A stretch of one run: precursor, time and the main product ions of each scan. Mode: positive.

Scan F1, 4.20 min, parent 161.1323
55.0549 : 4 | 64.0047 : 4 | 69.0705 : 6 | 81.0704 : 7 | 91.0546 : 7 | 93.0703 : 6 | 105.0702 : 54 | 106.0734 : 2 | 119.0857 : 69 | 119.9572 : 4
120.0888 : 3 | 133.1012 : 24 | 159.1168 : 2 | 161.1324 : 100

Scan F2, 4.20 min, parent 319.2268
81.0704 : 15 | 93.0702 : 18 | 95.0858 : 15 | 107.0858 : 21 | 109.1013 : 25 | 119.0858 : 15 | 137.0959 : 18 | 177.1273 : 15 | 201.1271 : 23 | 213.1271 : 22
255.2110 : 23 | 283.2055 : 100 | 301.2159 : 66 | 319.2256 : 32

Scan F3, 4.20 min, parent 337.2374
67.0548 : 60 | 69.0705 : 38 | 81.0704 : 100 | 83.0859 : 57 | 93.0703 : 56 | 95.0860 : 72 | 107.0859 : 43 | 109.1015 : 37 | 111.0808 : 93 | 121.1015 : 52
133.1012 : 51 | 147.1171 : 68 | 165.1275 : 79 | 277.2162 : 91

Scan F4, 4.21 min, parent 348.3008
60.0563 : 100 | 69.0704 : 24 | 72.0562 : 10 | 81.0703 : 48 | 93.0702 : 20 | 95.0859 : 11 | 107.0858 : 11 | 109.1014 : 4 | 135.1167 : 14 | 194.1651 : 34
196.1808 : 12 | 212.1755 : 5 | 330.2901 : 10 | 348.3009 : 15

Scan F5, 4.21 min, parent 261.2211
64.0618 : 19 | 81.0704 : 23 | 95.0859 : 100 | 97.1014 : 27 | 107.0858 : 16 | 109.1014 : 61 | 123.1169 : 28 | 133.1013 : 24 | 137.0961 : 13 | 147.1168 : 18
151.1117 : 37 | 205.1588 : 13 | 243.2108 : 24 | 261.2211 : 86

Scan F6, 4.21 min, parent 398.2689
95.0859 : 1 | 124.1122 : 37 | 125.1154 : 1 | 142.1224 : 2 | 201.0913 : 2 | 257.1534 : 18 | 258.1574 : 1 | 342.2036 : 2 | 398.2689 : 100

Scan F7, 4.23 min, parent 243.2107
81.0704 : 30 | 95.0859 : 43 | 107.0858 : 23 | 109.1014 : 22 | 119.0857 : 25 | 121.1013 : 22 | 133.1012 : 24 | 135.1168 : 26 | 147.1167 : 37 | 159.1169 : 22
161.1324 : 30 | 173.1324 : 38 | 187.1481 : 37 | 243.2106 : 100

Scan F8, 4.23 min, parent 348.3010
60.0563 : 100 | 69.0705 : 24 | 72.0562 : 10 | 81.0703 : 46 | 82.0737 : 5 | 93.0703 : 17 | 95.0859 : 11 | 107.0858 : 10 | 135.1168 : 12 | 194.1651 : 27
195.1685 : 5 | 196.1808 : 9 | 330.2901 : 7 | 348.3011 : 8

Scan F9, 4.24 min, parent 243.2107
81.0704 : 23 | 95.0859 : 34 | 107.0858 : 17 | 109.1014 : 20 | 119.0856 : 20 | 121.1013 : 19 | 133.1011 : 21 | 135.1168 : 19 | 147.1168 : 33 | 159.1169 : 19
161.1324 : 26 | 173.1324 : 33 | 187.1481 : 34 | 243.2107 : 100

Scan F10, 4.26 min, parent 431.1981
165.0546 : 100 | 181.0858 : 24 | 195.0652 : 28 | 205.0857 : 13 | 217.0858 : 33 | 218.0932 : 19 | 220.0868 : 78 | 234.0884 : 16 | 237.1132 : 17 | 249.1119 : 18
313.1444 : 41 | 331.1174 : 35 | 332.1208 : 25 | 431.1977 : 66

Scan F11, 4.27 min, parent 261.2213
81.0704 : 26 | 93.0703 : 13 | 95.0860 : 100 | 97.1016 : 29 | 107.0858 : 18 | 109.1015 : 63 | 123.1170 : 26 | 133.1013 : 28 | 135.1168 : 18 | 137.0961 : 16
147.1168 : 22 | 151.1118 : 34 | 243.2107 : 24 | 261.2212 : 87

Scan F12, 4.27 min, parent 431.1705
165.0547 : 100 | 175.0754 : 9 | 181.0859 : 25 | 195.0653 : 26 | 205.0860 : 12 | 217.0860 : 29 | 218.0935 : 17 | 233.0812 : 10 | 234.0885 : 15 | 249.1122 : 21
261.1122 : 10 | 263.0912 : 9 | 331.1178 : 55 | 332.1211 : 19

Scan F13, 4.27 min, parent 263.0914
129.0701 : 6 | 159.0805 : 15 | 165.0547 : 17 | 175.0754 : 5 | 177.0547 : 17 | 187.0755 : 26 | 189.0547 : 15 | 190.0625 : 63 | 191.0659 : 4 | 205.0860 : 6
217.0860 : 100 | 218.0894 : 8 | 233.0810 : 13 | 263.0914 : 18

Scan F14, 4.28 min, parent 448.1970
63.9236 : 3 | 165.0547 : 100 | 166.0594 : 6 | 181.0859 : 15 | 187.0751 : 3 | 189.0552 : 3 | 190.0624 : 8 | 205.0858 : 5 | 206.0942 : 3 | 217.0859 : 20
233.0812 : 5 | 233.1174 : 3 | 263.0914 : 22 | 279.1226 : 5

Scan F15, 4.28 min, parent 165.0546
53.0394 : 1 | 63.9712 : 1 | 67.0549 : 2 | 77.0391 : 2 | 79.0548 : 25 | 91.0548 : 1 | 95.0496 : 3 | 107.0495 : 21 | 120.0208 : 2 | 135.0441 : 5
137.0598 : 3 | 150.0312 : 3 | 153.0545 : 1 | 165.0547 : 100

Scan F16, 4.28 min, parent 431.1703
165.0547 : 100 | 166.0584 : 17 | 175.0754 : 10 | 181.0859 : 23 | 190.0624 : 10 | 195.0653 : 30 | 205.0860 : 13 | 217.0860 : 29 | 218.0927 : 22 | 233.0812 : 10
234.0883 : 17 | 249.1120 : 18 | 261.1122 : 11 | 332.1212 : 12

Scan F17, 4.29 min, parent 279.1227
63.9310 : 7 | 181.0858 : 24 | 190.0988 : 5 | 191.0703 : 37 | 202.0987 : 22 | 203.1066 : 33 | 205.0858 : 23 | 206.0938 : 100 | 207.0970 : 8 | 218.0939 : 9
233.1172 : 85 | 234.1206 : 6 | 248.1044 : 27 | 279.1225 : 19

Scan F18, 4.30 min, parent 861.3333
165.0546 : 100 | 166.0589 : 6 | 181.0858 : 17 | 190.0625 : 7 | 195.0651 : 8 | 205.0862 : 10 | 206.0931 : 4 | 217.0860 : 21 | 233.0811 : 8 | 233.1163 : 3
245.0805 : 4 | 249.1123 : 6 | 263.0913 : 27 | 279.1226 : 5

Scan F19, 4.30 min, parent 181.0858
91.0548 : 5 | 123.0809 : 3 | 136.0521 : 20 | 148.0524 : 2 | 151.0392 : 3 | 165.0547 : 3 | 166.0627 : 100 | 167.0659 : 5 | 181.0861 : 20

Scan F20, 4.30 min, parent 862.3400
63.9670 : 7 | 63.9708 : 8 | 165.0549 : 100 | 166.0582 : 13 | 181.0862 : 16 | 190.0627 : 6 | 195.0656 : 6 | 205.0861 : 10 | 217.0864 : 21 | 218.0914 : 5
233.0809 : 6 | 245.0811 : 5 | 249.1121 : 6 | 263.0919 : 20

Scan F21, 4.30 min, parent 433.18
165.0549 : 100 | 166.0583 : 68 | 181.0864 : 21 | 182.0896 : 18 | 195.0656 : 30 | 196.0690 : 22 | 206.0903 : 14 | 217.0863 : 24 | 218.0909 : 38 | 219.0973 : 21
234.0869 : 18 | 235.0926 : 15 | 249.1119 : 17 | 250.1160 : 19

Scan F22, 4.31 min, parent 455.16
95.0864 : 72 | 107.0861 : 65 | 109.1019 : 51 | 119.0862 : 65 | 121.1015 : 68 | 133.1016 : 55 | 135.1165 : 58 | 161.1325 : 66 | 165.0548 : 100 | 173.1326 : 55
185.1330 : 79

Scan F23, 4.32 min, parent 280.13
181.0861 : 22 | 191.0704 : 39 | 192.0741 : 10 | 202.0991 : 19 | 203.1066 : 35 | 204.1112 : 11 | 205.0862 : 22 | 206.0939 : 100 | 207.0974 : 24 | 218.0939 : 9
233.1175 : 72 | 234.1209 : 23 | 248.1047 : 24 | 249.1081 : 8

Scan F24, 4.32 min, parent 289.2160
93.0703 : 17 | 95.0859 : 55 | 107.0858 : 35 | 109.1014 : 45 | 121.1013 : 55 | 123.1169 : 22 | 133.1012 : 26 | 135.1168 : 71 | 147.1167 : 28 | 149.1324 : 28
173.1325 : 25 | 187.1479 : 26 | 243.2106 : 100 | 289.2161 : 28

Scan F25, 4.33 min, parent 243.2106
81.0704 : 18 | 95.0859 : 30 | 107.0858 : 17 | 109.1014 : 17 | 119.0857 : 19 | 121.1013 : 17 | 133.1012 : 18 | 135.1168 : 19 | 147.1168 : 25 | 159.1168 : 18
161.1324 : 18 | 173.1324 : 24 | 187.1480 : 26 | 243.2107 : 100

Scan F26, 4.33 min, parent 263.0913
63.9712 : 7 | 129.0699 : 4 | 159.0803 : 13 | 165.0546 : 14 | 175.0754 : 6 | 177.0544 : 15 | 187.0754 : 26 | 189.0546 : 11 | 190.0623 : 62 | 205.0862 : 7
217.0858 : 100 | 218.0889 : 7 | 233.0808 : 14 | 263.0912 : 16

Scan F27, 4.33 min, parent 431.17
63.9353 : 12 | 165.0546 : 100 | 181.0858 : 31 | 190.0623 : 13 | 195.0652 : 32 | 205.0854 : 16 | 217.0859 : 30 | 218.0930 : 17 | 234.0886 : 17 | 249.1120 : 21
261.1127 : 12 | 263.0904 : 13 | 331.1174 : 76 | 332.1199 : 20

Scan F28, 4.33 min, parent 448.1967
165.0546 : 100 | 166.0593 : 8 | 181.0861 : 13 | 187.0757 : 3 | 189.0545 : 2 | 190.0622 : 8 | 195.0653 : 3 | 205.0859 : 8 | 206.0933 : 3 | 217.0860 : 23
233.0803 : 6 | 233.1173 : 3 | 263.0913 : 26 | 279.1242 : 4

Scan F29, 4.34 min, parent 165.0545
53.0393 : 2 | 63.9702 : 2 | 67.0548 : 3 | 79.0547 : 27 | 95.0495 : 4 | 105.0447 : 2 | 107.0494 : 23 | 113.9638 : 4 | 115.9643 : 5 | 135.0440 : 5
137.0598 : 3 | 142.9668 : 2 | 150.0310 : 4 | 165.0546 : 100

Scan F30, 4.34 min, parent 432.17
165.0546 : 100 | 166.0581 : 18 | 175.0754 : 12 | 181.0857 : 24 | 190.0625 : 9 | 195.0652 : 27 | 205.0858 : 11 | 217.0859 : 28 | 218.0927 : 20 | 233.0807 : 10
234.0881 : 15 | 249.1116 : 17 | 261.1120 : 12 | 332.1209 : 18

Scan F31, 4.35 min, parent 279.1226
81.0704 : 5 | 95.0859 : 5 | 149.0235 : 11 | 181.0859 : 22 | 191.0703 : 34 | 202.0988 : 22 | 203.1066 : 31 | 205.0860 : 22 | 206.0937 : 100 | 207.0971 : 5
218.0936 : 8 | 233.1171 : 78 | 248.1043 : 26 | 279.1227 : 15

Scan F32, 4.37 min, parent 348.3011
60.0563 : 100 | 69.0705 : 21 | 72.0562 : 9 | 79.0548 : 4 | 81.0704 : 34 | 85.0652 : 25 | 93.0702 : 20 | 95.0858 : 9 | 107.0858 : 14 | 135.1168 : 8
194.1652 : 10 | 196.1807 : 13 | 212.1759 : 5 | 348.3008 : 7

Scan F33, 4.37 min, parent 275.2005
69.0706 : 33 | 81.0704 : 52 | 91.0546 : 42 | 93.0703 : 36 | 95.0858 : 49 | 105.0702 : 80 | 107.0858 : 33 | 109.1015 : 32 | 119.0858 : 96 | 133.1012 : 90
145.1009 : 35 | 147.1168 : 100 | 159.1168 : 40 | 275.2007 : 89

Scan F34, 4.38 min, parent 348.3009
60.0562 : 100 | 69.0704 : 18 | 72.0561 : 10 | 81.0703 : 35 | 85.0652 : 26 | 93.0702 : 24 | 95.0858 : 9 | 107.0856 : 15 | 135.1167 : 10 | 194.1649 : 12
196.1805 : 16 | 212.1756 : 6 | 330.2895 : 5 | 348.3005 : 13

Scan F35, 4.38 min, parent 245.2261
81.0703 : 40 | 95.0858 : 42 | 97.1014 : 35 | 107.0857 : 28 | 109.1013 : 27 | 121.1012 : 28 | 123.1167 : 21 | 135.1166 : 32 | 149.1323 : 88 | 161.1322 : 22
163.1478 : 100 | 175.1479 : 42 | 189.1635 : 43 | 245.2260 : 63

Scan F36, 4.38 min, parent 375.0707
288.0616 : 5 | 314.0416 : 7 | 315.0475 : 4 | 316.0575 : 6 | 329.0289 : 17 | 331.0439 : 6 | 342.0366 : 72 | 343.0410 : 7 | 344.0522 : 29 | 345.0230 : 23
359.0392 : 10 | 360.0469 : 100 | 361.0508 : 7 | 375.0704 : 91

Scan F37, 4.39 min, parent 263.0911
129.0700 : 6 | 159.0803 : 14 | 161.0955 : 4 | 165.0547 : 17 | 175.0754 : 7 | 177.0545 : 16 | 187.0753 : 25 | 189.0544 : 13 | 190.0622 : 60 | 205.0862 : 6
217.0858 : 100 | 218.0892 : 7 | 233.0806 : 13 | 263.0910 : 16

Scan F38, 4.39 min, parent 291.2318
69.0704 : 35 | 81.0703 : 40 | 95.0859 : 72 | 109.1013 : 52 | 121.1013 : 28 | 123.1169 : 30 | 133.1011 : 24 | 135.1167 : 26 | 137.1319 : 16 | 147.1169 : 16
149.1324 : 29 | 161.1320 : 16 | 189.1634 : 16 | 245.2262 : 100

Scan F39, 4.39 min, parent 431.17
63.9322 : 13 | 165.0545 : 100 | 175.0751 : 10 | 181.0856 : 28 | 195.0650 : 30 | 205.0862 : 13 | 217.0858 : 33 | 218.0934 : 15 | 233.0809 : 10 | 234.0881 : 16
249.1119 : 21 | 261.1117 : 13 | 331.1173 : 76 | 332.1209 : 23

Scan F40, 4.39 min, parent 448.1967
63.9228 : 3 | 63.9266 : 3 | 165.0545 : 100 | 166.0591 : 7 | 181.0857 : 14 | 190.0623 : 8 | 195.0654 : 3 | 205.0857 : 5 | 206.0940 : 3 | 217.0858 : 22
233.0810 : 5 | 233.1164 : 4 | 263.0912 : 20 | 279.1227 : 4

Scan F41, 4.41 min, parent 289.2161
95.0858 : 55 | 107.0857 : 25 | 109.1015 : 26 | 121.1012 : 42 | 133.1011 : 20 | 135.1167 : 40 | 147.1168 : 33 | 149.1323 : 22 | 159.1166 : 20 | 161.1324 : 24
173.1323 : 25 | 187.1480 : 25 | 243.2105 : 100 | 289.2163 : 23

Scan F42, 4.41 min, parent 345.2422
93.0702 : 22 | 95.0858 : 21 | 107.0857 : 29 | 109.1012 : 24 | 121.1012 : 23 | 145.1010 : 24 | 147.1165 : 31 | 159.1165 : 22 | 177.1269 : 23 | 187.1479 : 27
201.1633 : 100 | 227.1791 : 22 | 229.1582 : 24 | 285.2205 : 33

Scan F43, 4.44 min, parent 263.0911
95.0858 : 5 | 129.0699 : 6 | 159.0805 : 15 | 165.0544 : 15 | 175.0755 : 6 | 177.0544 : 18 | 187.0751 : 25 | 189.0544 : 13 | 190.0622 : 62 | 205.0858 : 7
217.0858 : 100 | 218.0892 : 8 | 233.0802 : 14 | 263.0909 : 18

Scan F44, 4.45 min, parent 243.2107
81.0704 : 20 | 95.0858 : 36 | 105.0701 : 16 | 119.0856 : 19 | 133.1012 : 20 | 135.1167 : 19 | 145.1011 : 16 | 147.1167 : 32 | 149.1325 : 18 | 159.1167 : 20
161.1324 : 29 | 173.1324 : 41 | 187.1480 : 36 | 243.2106 : 100

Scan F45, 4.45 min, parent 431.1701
165.0544 : 100 | 175.0750 : 12 | 181.0860 : 24 | 187.0750 : 9 | 190.0626 : 10 | 195.0648 : 25 | 205.0854 : 15 | 217.0858 : 31 | 218.0928 : 14 | 233.0806 : 12
234.0882 : 17 | 249.1124 : 20 | 331.1172 : 53 | 332.1215 : 19

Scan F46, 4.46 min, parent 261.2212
81.0703 : 33 | 95.0858 : 100 | 97.1015 : 28 | 107.0857 : 26 | 109.1013 : 76 | 121.1012 : 22 | 123.1168 : 28 | 133.1011 : 33 | 135.1169 : 23 | 147.1166 : 26
151.1115 : 35 | 187.1481 : 20 | 243.2106 : 35 | 261.2209 : 98

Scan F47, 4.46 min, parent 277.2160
67.0548 : 33 | 69.0704 : 47 | 79.0547 : 38 | 81.0703 : 66 | 93.0702 : 83 | 95.0858 : 63 | 107.0857 : 86 | 109.1013 : 46 | 119.0856 : 36 | 121.1011 : 59
123.1169 : 32 | 133.1011 : 38 | 135.1167 : 52 | 277.2159 : 100

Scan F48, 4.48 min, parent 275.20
81.0702 : 56 | 93.0700 : 41 | 95.0857 : 100 | 105.0700 : 71 | 107.0856 : 46 | 119.0854 : 73 | 121.1012 : 48 | 133.1009 : 85 | 135.1165 : 45 | 145.1010 : 37
147.1167 : 89 | 159.1166 : 46 | 229.1949 : 46 | 275.2004 : 93

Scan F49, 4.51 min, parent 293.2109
67.0548 : 31 | 69.0705 : 28 | 71.0861 : 56 | 81.0703 : 40 | 83.0861 : 24 | 93.0703 : 33 | 95.0495 : 36 | 95.0859 : 40 | 99.0809 : 30 | 107.0493 : 38
107.0857 : 28 | 151.1117 : 100 | 163.1116 : 38 | 177.1274 : 42

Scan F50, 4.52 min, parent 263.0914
129.0701 : 5 | 159.0804 : 14 | 177.0546 : 16 | 187.0753 : 23 | 189.0545 : 13 | 189.0906 : 3 | 190.0624 : 59 | 191.0662 : 4 | 205.0860 : 4 | 207.0651 : 4
217.0859 : 100 | 218.0896 : 8 | 233.0807 : 13 | 263.0913 : 19

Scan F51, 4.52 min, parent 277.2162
67.0548 : 40 | 69.0705 : 25 | 79.0547 : 51 | 81.0703 : 63 | 93.0702 : 100 | 95.0858 : 59 | 105.0700 : 25 | 107.0857 : 79 | 109.1013 : 29 | 119.0856 : 27
121.1012 : 75 | 135.1167 : 65 | 149.1324 : 42 | 277.2159 : 31

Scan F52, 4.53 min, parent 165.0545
64.0151 : 2 | 67.0548 : 3 | 79.0547 : 28 | 95.0495 : 3 | 107.0493 : 23 | 113.9638 : 3 | 115.9642 : 7 | 116.9720 : 2 | 120.0211 : 2 | 135.0439 : 4
137.0597 : 3 | 150.0309 : 4 | 153.0546 : 2 | 165.0545 : 100

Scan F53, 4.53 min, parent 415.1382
165.0545 : 100 | 175.0753 : 14 | 179.0336 : 33 | 187.0755 : 7 | 190.0627 : 7 | 203.0700 : 21 | 205.0855 : 19 | 217.0856 : 23 | 218.0570 : 8 | 233.0805 : 61
245.0804 : 27 | 263.0912 : 9 | 315.0859 : 89 | 316.0896 : 25

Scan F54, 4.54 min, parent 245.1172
81.0703 : 2 | 95.0859 : 2 | 147.0804 : 5 | 149.1324 : 1 | 157.0646 : 6 | 175.0753 : 51 | 176.0786 : 4 | 185.0716 : 2 | 187.1478 : 1 | 203.0702 : 14
227.1062 : 1 | 227.1793 : 2 | 229.0855 : 2 | 245.1170 : 100

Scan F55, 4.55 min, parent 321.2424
69.0704 : 19 | 81.0703 : 18 | 95.0858 : 33 | 109.1013 : 28 | 131.0854 : 22 | 145.1011 : 21 | 157.1010 : 17 | 171.1164 : 19 | 211.1475 : 20 | 227.1794 : 31
229.1589 : 18 | 267.2106 : 48 | 285.2208 : 100 | 303.2315 : 26

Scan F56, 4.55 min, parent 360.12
151.0751 : 4 | 164.0829 : 5 | 298.0830 : 4 | 314.0771 : 3 | 315.0856 : 32 | 316.0894 : 12 | 326.0782 : 3 | 327.0845 : 7 | 329.0645 : 6 | 330.0708 : 4
343.0809 : 54 | 344.0878 : 100 | 345.0918 : 39 | 360.1154 : 71

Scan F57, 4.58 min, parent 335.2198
158.0646 : 4 | 231.7462 : 4 | 320.2175 : 4 | 335.2197 : 100

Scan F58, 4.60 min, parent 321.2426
69.0704 : 31 | 81.0704 : 32 | 95.0858 : 51 | 105.0704 : 25 | 109.1016 : 32 | 133.1010 : 26 | 145.1013 : 25 | 211.1477 : 23 | 227.1796 : 32 | 229.1592 : 21
229.1947 : 21 | 267.2100 : 58 | 285.2210 : 100 | 303.2315 : 29

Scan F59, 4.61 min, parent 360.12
95.0859 : 4 | 98.9756 : 4 | 151.0758 : 4 | 164.0831 : 5 | 315.0861 : 30 | 316.0899 : 10 | 327.0856 : 6 | 329.0654 : 5 | 330.0728 : 5 | 343.0815 : 55
344.0884 : 100 | 345.0924 : 37 | 346.0945 : 3 | 360.1165 : 67

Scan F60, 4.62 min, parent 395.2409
69.0703 : 3 | 81.0704 : 4 | 95.0859 : 2 | 98.0967 : 100 | 99.1000 : 3 | 182.1538 : 15 | 195.0990 : 5 | 311.1172 : 48 | 312.1185 : 3 | 335.2199 : 6
395.2405 : 12

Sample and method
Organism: Euphorbiaceae
MS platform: Q-Exactive Plus
Preparation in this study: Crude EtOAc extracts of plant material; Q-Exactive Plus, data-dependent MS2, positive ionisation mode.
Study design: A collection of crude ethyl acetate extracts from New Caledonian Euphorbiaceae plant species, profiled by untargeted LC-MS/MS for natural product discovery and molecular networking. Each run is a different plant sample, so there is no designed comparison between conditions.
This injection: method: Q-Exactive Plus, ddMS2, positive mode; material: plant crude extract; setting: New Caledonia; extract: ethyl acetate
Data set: New Caledonian Euphorbiaceae part1
MassIVE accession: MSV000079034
